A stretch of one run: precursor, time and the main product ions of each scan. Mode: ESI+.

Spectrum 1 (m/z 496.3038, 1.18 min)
#peak_mz | height
479.334 | 15
461.353 | 25
443.352 | 33
397.201 | 100
283.173 | 12
263.127 | 100
186.081 | 17
184.074 | 29
119.088 | 15
100.113 | 82

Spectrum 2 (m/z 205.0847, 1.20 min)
#peak_mz | height
188.067 | 37
149.029 | 22
149.017 | 66
145.052 | 54
104.960 | 9
103.980 | 18
103.008 | 100
84.996 | 17

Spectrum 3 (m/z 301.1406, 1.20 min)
#peak_mz | height
301.139 | 100
268.020 | 2
255.116 | 4
241.037 | 2
240.984 | 10
188.995 | 4
180.978 | 8
165.977 | 23
122.008 | 4
98.974 | 3

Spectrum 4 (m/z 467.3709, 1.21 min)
#peak_mz | height
467.369 | 100
449.360 | 54
431.346 | 69
413.350 | 28
403.372 | 8
389.326 | 7
337.244 | 13
293.218 | 10
291.243 | 6
291.227 | 15

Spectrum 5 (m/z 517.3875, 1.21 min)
#peak_mz | height
517.380 | 100
499.373 | 85
482.305 | 41
463.348 | 12
458.256 | 6
458.239 | 45
457.273 | 18
435.156 | 38
401.272 | 11
104.108 | 14

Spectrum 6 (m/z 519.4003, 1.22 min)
#peak_mz | height
519.395 | 100
502.365 | 11
501.405 | 34
501.380 | 15
501.325 | 26
458.990 | 18
185.073 | 23
184.072 | 54
166.057 | 9
104.107 | 15

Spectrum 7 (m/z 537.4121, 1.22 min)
#peak_mz | height
537.413 | 100
520.395 | 29
519.402 | 71
502.397 | 59
501.398 | 48
466.382 | 11
466.365 | 18
465.370 | 34
345.277 | 17
238.148 | 10

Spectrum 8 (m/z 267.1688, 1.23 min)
#peak_mz | height
211.115 | 19
211.108 | 5
155.048 | 21
98.986 | 100
80.976 | 6
57.070 | 2

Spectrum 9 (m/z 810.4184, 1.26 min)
#peak_mz | height
810.425 | 5
793.525 | 59
616.173 | 88
414.226 | 6
397.198 | 100
291.229 | 13
263.127 | 11
247.205 | 5
177.111 | 5
133.086 | 9

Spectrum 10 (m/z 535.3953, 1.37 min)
#peak_mz | height
535.396 | 100
520.343 | 16
518.379 | 10
500.382 | 9
499.383 | 9
414.948 | 11
339.257 | 16
339.241 | 7
195.036 | 9
184.074 | 9

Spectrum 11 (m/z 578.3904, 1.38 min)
#peak_mz | height
578.391 | 10
520.338 | 100
502.326 | 6
184.074 | 11
104.109 | 2

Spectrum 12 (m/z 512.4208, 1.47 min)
#peak_mz | height
512.416 | 59
495.398 | 100
477.393 | 78
459.384 | 77
441.373 | 60
431.389 | 47
423.355 | 10
361.299 | 9
327.289 | 9
327.199 | 25

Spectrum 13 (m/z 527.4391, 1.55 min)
#peak_mz | height
527.438 | 100
510.406 | 1
510.376 | 1
509.300 | 2
455.189 | 1
328.205 | 2
327.203 | 3
184.075 | 1
89.063 | 1
59.064 | 28

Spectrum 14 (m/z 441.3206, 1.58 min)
#peak_mz | height
441.315 | 100
424.352 | 17
388.327 | 31
315.177 | 34
291.223 | 9
209.118 | 9
177.116 | 11
133.085 | 13
121.067 | 12
59.063 | 44

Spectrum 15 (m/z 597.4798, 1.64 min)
#peak_mz | height
597.477 | 100
580.156 | 4
537.303 | 5
535.285 | 26
498.349 | 12
497.347 | 5
497.332 | 4
496.339 | 10
104.108 | 11
59.063 | 19

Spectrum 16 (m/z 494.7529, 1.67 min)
#peak_mz | height
476.392 | 38
458.353 | 56
440.362 | 100
435.166 | 72
413.340 | 70
314.272 | 46
184.079 | 35
183.036 | 12
59.061 | 20

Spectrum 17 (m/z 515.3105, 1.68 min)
#peak_mz | height
515.313 | 100
485.775 | 8
478.327 | 12
478.260 | 4
431.189 | 3
419.189 | 2
313.271 | 4
240.098 | 3
184.074 | 2
104.108 | 10

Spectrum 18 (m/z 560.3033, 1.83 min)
#peak_mz | height
560.307 | 100
543.389 | 13
525.439 | 2
504.281 | 2
501.237 | 19
403.229 | 3
321.210 | 1
305.247 | 2
133.086 | 2
104.108 | 4

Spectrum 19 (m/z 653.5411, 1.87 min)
#peak_mz | height
653.542 | 100
636.501 | 3
594.304 | 4
515.388 | 10
459.337 | 4
411.045 | 2
349.205 | 2
349.181 | 2
341.267 | 2
59.062 | 12

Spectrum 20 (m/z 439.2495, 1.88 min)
#peak_mz | height
439.248 | 33
421.326 | 8
379.220 | 8
337.204 | 11
320.198 | 9
319.194 | 100
305.179 | 10
263.132 | 13
239.150 | 6
161.135 | 6

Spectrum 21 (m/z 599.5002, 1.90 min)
#peak_mz | height
599.495 | 100
582.461 | 3
564.447 | 1
541.362 | 1
405.210 | 1
337.209 | 7
319.195 | 46
318.171 | 1
237.084 | 3
59.063 | 17

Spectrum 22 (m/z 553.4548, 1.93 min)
#peak_mz | height
536.431 | 37
536.396 | 30
493.332 | 7
195.039 | 18
97.064 | 3
59.062 | 100

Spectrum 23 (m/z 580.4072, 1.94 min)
#peak_mz | height
580.404 | 14
522.354 | 100
504.342 | 6
184.073 | 12
104.108 | 3

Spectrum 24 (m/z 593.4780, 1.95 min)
#peak_mz | height
593.472 | 100
576.471 | 13
575.463 | 78
558.460 | 39
557.453 | 64
540.449 | 11
533.347 | 14
389.341 | 10
280.234 | 10
279.234 | 18

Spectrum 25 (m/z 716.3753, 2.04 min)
#peak_mz | height
716.382 | 11
675.412 | 3
522.351 | 100
504.339 | 7
439.347 | 3
195.034 | 2
184.074 | 12

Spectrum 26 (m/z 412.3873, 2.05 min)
#peak_mz | height
412.391 | 100
352.039 | 17
293.180 | 5
293.005 | 16
232.987 | 16
218.022 | 18
217.020 | 25
167.030 | 4
100.116 | 8
59.063 | 64

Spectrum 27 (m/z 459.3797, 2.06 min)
#peak_mz | height
403.207 | 18
401.194 | 18
371.175 | 13
297.239 | 16
59.063 | 100

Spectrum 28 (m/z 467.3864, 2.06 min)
#peak_mz | height
467.383 | 100
450.365 | 30
432.352 | 37
414.342 | 27
413.339 | 10
404.357 | 70
403.351 | 9
390.342 | 9
279.228 | 9
59.062 | 35

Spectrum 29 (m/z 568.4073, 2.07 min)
#peak_mz | height
568.405 | 10
510.354 | 100
492.345 | 7
184.073 | 15
104.107 | 3

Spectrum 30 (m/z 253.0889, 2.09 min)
#peak_mz | height
253.092 | 8
195.037 | 100
152.990 | 2
134.979 | 7
116.969 | 74
114.953 | 3
88.937 | 4
59.063 | 40

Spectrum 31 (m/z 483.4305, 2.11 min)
#peak_mz | height
466.379 | 46
284.178 | 80
283.175 | 100
195.124 | 4
178.117 | 5
177.112 | 13
134.089 | 10
133.086 | 29
104.108 | 7
89.061 | 22

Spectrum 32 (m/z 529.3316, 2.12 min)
#peak_mz | height
529.329 | 100
512.421 | 15
512.188 | 6
492.343 | 7
433.210 | 9
335.147 | 5
330.212 | 9
329.206 | 6
327.195 | 5
104.108 | 8

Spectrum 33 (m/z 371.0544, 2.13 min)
#peak_mz | height
371.055 | 100
329.006 | 39
311.008 | 3
268.265 | 11
266.998 | 15
235.063 | 8
232.985 | 5
195.035 | 88
116.968 | 59
59.066 | 18

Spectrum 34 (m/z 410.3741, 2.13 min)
#peak_mz | height
410.373 | 100
393.226 | 5
392.307 | 2
261.152 | 2
177.092 | 2
167.036 | 2
152.085 | 3
149.023 | 17
59.063 | 56
57.076 | 2

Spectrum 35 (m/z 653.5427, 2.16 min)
#peak_mz | height
653.545 | 100
636.492 | 1
633.461 | 4
617.435 | 1
611.404 | 1
549.301 | 5
548.278 | 1
459.334 | 2
123.094 | 7
59.062 | 9

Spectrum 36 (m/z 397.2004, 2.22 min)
#peak_mz | height
397.204 | 100
380.338 | 26
380.234 | 14
380.215 | 17
199.113 | 14
150.028 | 21
149.023 | 21
135.080 | 18
133.066 | 19
119.086 | 92

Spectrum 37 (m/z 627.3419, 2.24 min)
#peak_mz | height
627.336 | 100
610.484 | 6
610.463 | 10
610.278 | 16
592.482 | 11
592.458 | 13
591.394 | 6
567.273 | 6
399.306 | 5
97.077 | 72

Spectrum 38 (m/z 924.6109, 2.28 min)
#peak_mz | height
548.295 | 7
546.360 | 3
531.273 | 10
510.341 | 4
411.059 | 3
411.048 | 2
394.353 | 100
377.324 | 84
195.121 | 42
133.086 | 2

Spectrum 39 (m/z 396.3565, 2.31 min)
#peak_mz | height
396.354 | 7
379.332 | 8
379.212 | 10
355.216 | 13
313.205 | 23
295.194 | 100
197.129 | 8
196.127 | 7
195.122 | 5
149.023 | 18

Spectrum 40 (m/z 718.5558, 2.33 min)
#peak_mz | height
718.559 | 87
658.434 | 3
658.382 | 4
655.412 | 5
524.371 | 100
506.357 | 3
505.311 | 9
504.306 | 6
462.182 | 3
184.073 | 27

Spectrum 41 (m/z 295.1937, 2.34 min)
#peak_mz | height
295.196 | 100
237.086 | 12
225.116 | 1
222.116 | 1
221.117 | 2
196.043 | 5
195.034 | 15
134.983 | 1
116.968 | 7
56.966 | 1

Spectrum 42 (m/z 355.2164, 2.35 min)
#peak_mz | height
355.218 | 15
337.266 | 2
313.206 | 21
296.209 | 3
295.193 | 100
225.120 | 3

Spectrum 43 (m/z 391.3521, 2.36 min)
#peak_mz | height
391.349 | 100
295.201 | 9
279.160 | 5
261.149 | 7
197.044 | 10
196.042 | 11
195.034 | 7
167.033 | 8
149.023 | 49
59.063 | 67

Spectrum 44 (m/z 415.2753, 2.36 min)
#peak_mz | height
355.215 | 23
313.204 | 22
296.193 | 3
295.193 | 100
119.086 | 3

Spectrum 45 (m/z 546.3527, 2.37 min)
#peak_mz | height
546.350 | 100
487.276 | 41
341.302 | 11
195.036 | 1
146.982 | 7
86.099 | 1

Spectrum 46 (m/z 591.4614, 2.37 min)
#peak_mz | height
591.455 | 100
574.458 | 2
573.449 | 3
556.443 | 4
555.427 | 2
533.342 | 6
531.328 | 3
355.282 | 3
339.251 | 7
59.063 | 11

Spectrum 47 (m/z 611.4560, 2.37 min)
#peak_mz | height
594.479 | 66
576.466 | 83
558.460 | 37
551.433 | 93
404.363 | 14
355.223 | 17
313.205 | 29
295.192 | 100
280.236 | 17
279.233 | 17

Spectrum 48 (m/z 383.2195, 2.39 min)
#peak_mz | height
353.193 | 11
323.175 | 16
301.212 | 26
211.052 | 6
195.045 | 13
159.022 | 8
147.118 | 16
133.061 | 9
119.086 | 100
83.051 | 20

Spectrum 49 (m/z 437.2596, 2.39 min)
#peak_mz | height
437.261 | 35
401.343 | 11
396.242 | 11
395.209 | 15
378.204 | 10
377.201 | 100
357.294 | 10
355.219 | 10
295.196 | 44
59.064 | 28

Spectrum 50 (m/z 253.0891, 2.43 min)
#peak_mz | height
253.089 | 13
195.037 | 100
152.988 | 3
134.978 | 6
116.968 | 70
114.952 | 3
88.937 | 2
59.063 | 39

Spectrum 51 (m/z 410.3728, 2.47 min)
#peak_mz | height
410.374 | 100
393.348 | 30
393.227 | 24
375.306 | 4
279.163 | 10
217.020 | 7
167.034 | 7
149.022 | 80
115.076 | 11
59.064 | 60

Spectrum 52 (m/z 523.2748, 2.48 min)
#peak_mz | height
523.269 | 100
505.440 | 6
505.422 | 9
505.406 | 4
403.211 | 18
331.143 | 11
187.146 | 2
185.075 | 3
184.074 | 10
59.061 | 11

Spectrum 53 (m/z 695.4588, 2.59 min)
#peak_mz | height
695.457 | 100
635.448 | 65
635.420 | 35
580.537 | 54
562.325 | 12
554.336 | 53
501.385 | 13
411.046 | 9
100.112 | 13
59.063 | 11

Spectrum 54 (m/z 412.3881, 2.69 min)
#peak_mz | height
412.388 | 100
395.358 | 6
353.267 | 16
293.010 | 6
232.984 | 9
218.021 | 12
217.016 | 12
148.890 | 4
100.113 | 4
59.063 | 59

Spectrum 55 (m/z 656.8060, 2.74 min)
#peak_mz | height
656.811 | 6
654.328 | 4
640.314 | 15
639.310 | 100
637.300 | 21
584.251 | 5
583.246 | 36
582.247 | 9
581.245 | 8
527.184 | 8

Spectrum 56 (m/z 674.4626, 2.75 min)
#peak_mz | height
674.457 | 100
601.369 | 23
545.307 | 62
527.297 | 33
489.246 | 30
471.235 | 20
433.182 | 21
415.174 | 19
323.184 | 36
267.122 | 27

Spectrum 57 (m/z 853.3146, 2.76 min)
#peak_mz | height
853.308 | 100
793.443 | 2
793.312 | 2
659.328 | 5
659.284 | 81
217.017 | 36

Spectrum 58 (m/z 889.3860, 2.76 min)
#peak_mz | height
889.387 | 27
831.331 | 5
695.359 | 29
253.088 | 100
195.036 | 28
59.064 | 7

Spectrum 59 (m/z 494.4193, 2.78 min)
#peak_mz | height
477.401 | 100
477.369 | 25
477.308 | 42
459.380 | 83
441.362 | 36
441.349 | 24
434.238 | 40
365.173 | 48
235.205 | 24
86.098 | 14

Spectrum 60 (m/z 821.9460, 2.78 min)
#peak_mz | height
821.938 | 9
659.277 | 100
656.807 | 14
654.329 | 15
637.301 | 68
581.237 | 11
525.182 | 2
353.270 | 2

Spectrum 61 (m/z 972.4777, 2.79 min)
#peak_mz | height
972.478 | 16
654.331 | 27
638.308 | 3
637.301 | 100
581.239 | 16

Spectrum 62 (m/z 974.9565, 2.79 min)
#peak_mz | height
974.961 | 57
662.329 | 23
661.326 | 11
659.300 | 74
659.265 | 16
644.312 | 22
638.310 | 18
637.302 | 100
581.239 | 28
524.376 | 11

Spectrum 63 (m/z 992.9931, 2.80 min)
#peak_mz | height
695.395 | 5
695.350 | 65
662.294 | 95
661.373 | 11
661.293 | 60
660.277 | 39
659.285 | 21
654.354 | 5
637.294 | 100
581.218 | 29

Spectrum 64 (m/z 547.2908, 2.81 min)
#peak_mz | height
547.292 | 33
488.286 | 10
487.285 | 2
429.238 | 3
353.268 | 17
217.017 | 100

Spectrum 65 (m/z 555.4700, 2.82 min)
#peak_mz | height
555.475 | 100
497.286 | 6
497.264 | 15
451.237 | 12
451.224 | 8
372.098 | 18
371.089 | 7
356.083 | 12
281.061 | 5
59.063 | 22

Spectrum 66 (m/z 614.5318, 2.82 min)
#peak_mz | height
614.528 | 22
597.503 | 35
579.495 | 41
561.491 | 17
543.474 | 4
317.269 | 66
299.257 | 37
281.247 | 100
263.236 | 26
245.226 | 16

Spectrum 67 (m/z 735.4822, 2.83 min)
#peak_mz | height
735.480 | 100
699.509 | 35
625.472 | 20
607.459 | 21
405.199 | 7
387.241 | 10
369.231 | 15
353.271 | 12
313.207 | 8
295.195 | 24

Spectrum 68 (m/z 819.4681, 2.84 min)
#peak_mz | height
760.526 | 17
759.524 | 13
757.456 | 32
699.542 | 15
654.334 | 56
637.306 | 100
489.325 | 11
489.185 | 22
429.261 | 27
427.189 | 31

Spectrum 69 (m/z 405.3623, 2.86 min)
#peak_mz | height
405.363 | 100
370.272 | 12
319.285 | 7
295.193 | 9
195.040 | 44
89.061 | 4
59.063 | 41

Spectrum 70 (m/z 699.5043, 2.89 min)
#peak_mz | height
699.506 | 100
639.482 | 13
639.442 | 6
625.468 | 28
607.466 | 15
607.448 | 12
387.242 | 21
369.238 | 38
313.201 | 12
295.193 | 31

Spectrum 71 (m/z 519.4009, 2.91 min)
#peak_mz | height
519.402 | 100
502.398 | 3
484.380 | 3
459.255 | 3
325.272 | 34
303.240 | 3
303.227 | 2
239.162 | 20
217.023 | 3
59.062 | 2

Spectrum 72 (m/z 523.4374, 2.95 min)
#peak_mz | height
523.436 | 100
506.441 | 13
506.419 | 24
505.422 | 98
488.413 | 21
487.421 | 38
470.407 | 20
469.401 | 36
407.384 | 11
184.074 | 9

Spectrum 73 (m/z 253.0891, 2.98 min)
#peak_mz | height
253.090 | 13
195.036 | 100
152.989 | 3
134.980 | 6
116.968 | 67
114.955 | 3
88.938 | 2
59.063 | 42

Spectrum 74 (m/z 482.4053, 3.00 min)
#peak_mz | height
482.399 | 100
465.401 | 6
465.390 | 9
447.378 | 31
419.395 | 14
341.316 | 6
283.173 | 66
184.080 | 6
133.086 | 12
89.061 | 10

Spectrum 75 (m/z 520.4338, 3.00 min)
#peak_mz | height
503.411 | 100
485.392 | 29
467.387 | 8
428.395 | 5
295.193 | 6
279.231 | 14
239.166 | 13
205.164 | 12
184.071 | 13
163.146 | 6

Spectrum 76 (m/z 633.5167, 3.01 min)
#peak_mz | height
633.520 | 100
631.510 | 4
553.404 | 4
353.192 | 1
299.129 | 1
195.030 | 1
103.088 | 2
59.063 | 15

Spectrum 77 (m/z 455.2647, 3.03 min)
#peak_mz | height
455.268 | 54
420.352 | 2
395.276 | 3
395.241 | 18
339.217 | 16
321.210 | 100

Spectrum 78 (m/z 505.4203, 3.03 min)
#peak_mz | height
505.421 | 100
487.413 | 21
401.267 | 7
361.364 | 12
291.232 | 2
59.062 | 4

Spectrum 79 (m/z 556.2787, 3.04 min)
#peak_mz | height
539.253 | 100
483.198 | 14
373.100 | 53
372.107 | 13
371.103 | 16
357.066 | 29
355.072 | 11
283.048 | 12
225.060 | 13
159.079 | 25

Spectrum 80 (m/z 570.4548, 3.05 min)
#peak_mz | height
570.456 | 100
553.483 | 44
553.377 | 10
535.482 | 22
535.457 | 14
517.454 | 29
499.441 | 26
405.361 | 10
377.341 | 34
371.225 | 60

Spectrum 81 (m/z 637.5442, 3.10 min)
#peak_mz | height
637.546 | 90
620.490 | 4
584.494 | 7
581.242 | 100
577.301 | 6
525.179 | 20
393.084 | 12
337.023 | 11
195.041 | 4
59.063 | 11

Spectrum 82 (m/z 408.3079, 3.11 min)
#peak_mz | height
408.308 | 81
406.290 | 24
391.340 | 10
362.303 | 30
266.173 | 41
250.178 | 100
221.175 | 64
195.121 | 9
149.024 | 10
81.019 | 14

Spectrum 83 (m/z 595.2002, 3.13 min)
#peak_mz | height
595.202 | 47
578.484 | 44
577.484 | 23
560.472 | 100
559.475 | 26
542.465 | 31
541.465 | 10
524.457 | 12
401.192 | 26
59.062 | 15

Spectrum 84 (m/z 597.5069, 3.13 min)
#peak_mz | height
580.501 | 23
579.494 | 37
562.490 | 100
561.484 | 25
544.480 | 23
543.469 | 6
317.266 | 11
299.254 | 8
281.247 | 27
263.235 | 7

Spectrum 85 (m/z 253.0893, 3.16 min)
#peak_mz | height
253.089 | 12
195.036 | 100
152.990 | 2
134.978 | 6
116.968 | 60
88.937 | 2
59.063 | 39

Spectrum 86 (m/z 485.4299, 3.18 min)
#peak_mz | height
485.428 | 100
468.372 | 12
468.233 | 46
432.218 | 22
405.015 | 43
322.215 | 29
321.223 | 29
295.200 | 28
195.035 | 30
100.114 | 90

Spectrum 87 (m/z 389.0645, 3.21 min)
#peak_mz | height
389.065 | 6
371.053 | 17
195.036 | 100
134.978 | 4
116.968 | 32

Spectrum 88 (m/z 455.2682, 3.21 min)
#peak_mz | height
455.268 | 61
420.351 | 5
395.261 | 7
395.237 | 19
339.217 | 16
321.209 | 100
292.999 | 6
261.148 | 5
261.109 | 11
195.041 | 6

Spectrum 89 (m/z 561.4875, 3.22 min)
#peak_mz | height
561.485 | 38
543.472 | 5
443.274 | 2
367.278 | 16
217.018 | 100

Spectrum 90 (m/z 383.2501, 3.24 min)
#peak_mz | height
383.252 | 29
341.236 | 17
327.215 | 2
323.226 | 100
309.207 | 6

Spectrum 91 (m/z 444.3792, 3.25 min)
#peak_mz | height
444.385 | 18
409.368 | 11
384.254 | 18
342.231 | 21
324.228 | 100
323.228 | 22
310.215 | 68
309.207 | 15
100.113 | 18
59.063 | 27

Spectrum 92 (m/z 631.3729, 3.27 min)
#peak_mz | height
631.375 | 100
571.372 | 5
532.297 | 3
519.978 | 3
437.199 | 3
299.142 | 3
253.094 | 9
195.034 | 4
119.089 | 2
59.064 | 11

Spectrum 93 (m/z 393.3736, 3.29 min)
#peak_mz | height
376.256 | 32
352.313 | 100
279.163 | 16
217.018 | 24
149.020 | 69
115.075 | 13
111.120 | 7
83.086 | 8
69.071 | 7
59.064 | 23

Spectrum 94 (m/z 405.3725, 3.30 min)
#peak_mz | height
388.311 | 17
387.369 | 9
387.361 | 14
345.229 | 11
341.235 | 35
323.222 | 100
314.278 | 8
195.033 | 18
109.106 | 8
67.054 | 8

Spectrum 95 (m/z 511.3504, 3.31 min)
#peak_mz | height
511.355 | 100
390.977 | 3
217.013 | 2
195.038 | 5
184.073 | 6
104.108 | 1
59.063 | 14

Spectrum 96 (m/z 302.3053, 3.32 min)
#peak_mz | height
302.304 | 100
285.274 | 13
285.173 | 10
267.233 | 40
267.206 | 12
267.187 | 6
267.170 | 9
163.147 | 7
108.085 | 8
95.086 | 6

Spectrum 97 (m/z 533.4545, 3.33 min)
#peak_mz | height
533.450 | 100
515.458 | 9
515.411 | 5
497.432 | 14
389.360 | 6
368.285 | 6
367.275 | 6
339.159 | 15
279.230 | 5
59.063 | 12

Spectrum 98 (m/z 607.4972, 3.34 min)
#peak_mz | height
607.501 | 100
590.479 | 8
549.346 | 3
413.270 | 7
367.281 | 3
341.235 | 21
323.225 | 81
205.057 | 3
195.039 | 5
59.062 | 5

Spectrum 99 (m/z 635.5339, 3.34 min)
#peak_mz | height
635.532 | 100
633.410 | 2
517.261 | 6
373.228 | 3
355.213 | 9
351.057 | 2
329.239 | 7
184.071 | 2
116.964 | 2
59.063 | 19

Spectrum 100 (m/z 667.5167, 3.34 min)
#peak_mz | height
667.516 | 100
625.503 | 2
607.495 | 27
473.364 | 2
383.246 | 5
341.236 | 10
327.220 | 4
324.234 | 2
323.226 | 42
309.211 | 15

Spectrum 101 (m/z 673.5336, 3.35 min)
#peak_mz | height
673.529 | 66
637.435 | 4
615.448 | 3
613.504 | 3
613.401 | 2
560.055 | 3
389.259 | 4
367.280 | 19
329.243 | 100
253.091 | 6

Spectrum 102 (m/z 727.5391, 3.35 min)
#peak_mz | height
727.545 | 16
668.513 | 4
667.515 | 100
607.492 | 22
443.265 | 19
383.253 | 13
341.237 | 5
327.219 | 4
323.226 | 19
309.208 | 17

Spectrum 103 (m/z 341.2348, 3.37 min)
#peak_mz | height
341.240 | 100
323.223 | 87
247.050 | 26
217.013 | 19
183.068 | 18
171.047 | 21
165.067 | 17
152.064 | 44
91.056 | 9
59.063 | 24

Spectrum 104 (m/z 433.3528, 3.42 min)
#peak_mz | height
433.349 | 38
415.339 | 100
397.352 | 4
341.303 | 60
267.266 | 7
196.033 | 5
131.073 | 5
95.082 | 5
85.105 | 3
75.047 | 3

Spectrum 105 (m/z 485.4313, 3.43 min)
#peak_mz | height
485.434 | 100
444.260 | 11
383.250 | 16
326.284 | 29
324.224 | 53
323.220 | 36
195.042 | 4
100.113 | 65

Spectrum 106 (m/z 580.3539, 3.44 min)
#peak_mz | height
563.464 | 2
563.277 | 3
562.488 | 16
195.035 | 100
116.968 | 8

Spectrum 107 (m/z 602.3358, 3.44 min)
#peak_mz | height
602.337 | 30
585.422 | 24
549.520 | 23
408.298 | 100
362.305 | 32
322.274 | 24
222.177 | 33
221.172 | 60
217.017 | 67
195.029 | 19

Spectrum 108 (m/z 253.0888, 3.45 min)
#peak_mz | height
253.089 | 9
195.036 | 100
134.979 | 6
116.968 | 62
88.939 | 2
59.063 | 38

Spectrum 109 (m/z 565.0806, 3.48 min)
#peak_mz | height
565.086 | 5
529.251 | 3
509.179 | 5
453.127 | 4
371.052 | 100
353.051 | 3
329.008 | 10
310.996 | 5
223.055 | 4
195.035 | 23

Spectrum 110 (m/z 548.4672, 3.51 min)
#peak_mz | height
548.464 | 69
531.437 | 62
531.273 | 100
513.440 | 7
495.418 | 9
397.202 | 14
279.230 | 29
263.129 | 14
251.199 | 28
119.086 | 36

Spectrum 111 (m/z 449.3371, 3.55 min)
#peak_mz | height
449.334 | 54
432.344 | 21
431.373 | 5
414.344 | 9
389.039 | 5
367.290 | 4
342.313 | 16
196.044 | 3
195.035 | 15
59.063 | 100

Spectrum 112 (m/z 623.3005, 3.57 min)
#peak_mz | height
623.300 | 100
588.524 | 2
565.083 | 2
563.351 | 1
563.285 | 4
561.275 | 3
429.105 | 2
371.053 | 16
195.034 | 5
59.062 | 11

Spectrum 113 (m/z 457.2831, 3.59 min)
#peak_mz | height
457.285 | 77
397.264 | 14
396.988 | 3
341.237 | 18
323.225 | 100

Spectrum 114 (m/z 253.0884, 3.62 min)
#peak_mz | height
253.091 | 13
195.037 | 100
152.989 | 2
134.980 | 7
116.968 | 65
114.954 | 3
88.937 | 2
59.063 | 36

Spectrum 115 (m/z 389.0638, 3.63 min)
#peak_mz | height
389.065 | 6
371.053 | 21
195.036 | 100
134.979 | 4
116.968 | 28

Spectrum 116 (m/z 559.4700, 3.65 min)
#peak_mz | height
559.470 | 100
541.468 | 13
523.363 | 3
433.321 | 3
425.348 | 3
372.106 | 3
365.328 | 7
323.225 | 5
219.054 | 4
201.044 | 20

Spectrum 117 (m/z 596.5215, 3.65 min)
#peak_mz | height
579.491 | 34
561.483 | 100
543.476 | 59
525.464 | 24
515.482 | 9
419.394 | 3
419.355 | 2
415.359 | 3
402.401 | 2
279.230 | 5

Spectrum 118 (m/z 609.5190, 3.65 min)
#peak_mz | height
609.513 | 100
592.504 | 20
574.479 | 10
574.462 | 30
556.474 | 10
471.357 | 12
415.239 | 11
415.209 | 70
355.072 | 10
59.065 | 19

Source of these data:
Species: Homo sapiens
Method: positive mode QTOF
Clinical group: bipolar disorder (type I)
Material: fasted plasma
Title: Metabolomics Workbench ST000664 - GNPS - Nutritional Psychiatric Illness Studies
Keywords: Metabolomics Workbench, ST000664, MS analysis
